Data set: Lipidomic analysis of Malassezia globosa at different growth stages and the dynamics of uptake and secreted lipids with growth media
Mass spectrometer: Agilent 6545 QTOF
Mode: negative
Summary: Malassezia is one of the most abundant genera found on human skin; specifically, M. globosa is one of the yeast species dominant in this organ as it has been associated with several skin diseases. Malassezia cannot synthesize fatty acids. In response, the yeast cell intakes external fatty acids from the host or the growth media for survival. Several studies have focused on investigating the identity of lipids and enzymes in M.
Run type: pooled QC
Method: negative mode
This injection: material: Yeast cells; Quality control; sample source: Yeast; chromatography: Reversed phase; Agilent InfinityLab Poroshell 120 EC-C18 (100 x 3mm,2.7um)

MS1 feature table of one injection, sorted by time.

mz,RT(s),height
532.321,659,1.1e3
231.013,660,1.3e3
149.004,660,1.5e3
160.008,661,1.0e3
262.038,661,1.0e3
235.023,662,1.0e3
461.330,663,1.1e3
161.004,663,1.0e3
133.009,663,2.4e3
113.003,664,2.1e3
132.013,664,1.7e3
233.030,665,1.2e3
230.014,666,1.3e3
187.004,666,2.8e3
207.009,666,1.1e3
125.900,667,1.4e3
172.830,667,1.7e3
247.062,669,1.0e3
177.017,669,1.4e3
231.014,669,1.4e3
293.179,669,1.2e3
261.042,669,1.0e3
601.485,670,1.7e3
219.029,670,1.5e3
145.015,674,1.2e3
234.026,675,1.3e3
532.321,676,1.0e3
219.049,677,1.1e3
265.149,677,1.1e3
218.929,677,1.1e3
235.025,678,1.1e3
116.025,678,1.0e3
173.011,678,1.4e3
247.062,678,1.1e3
168.836,680,1.5e3
123.902,680,1.8e3
128.999,681,1.2e3
627.501,683,1.6e3
146.012,685,2.2e3
177.002,686,1.3e3
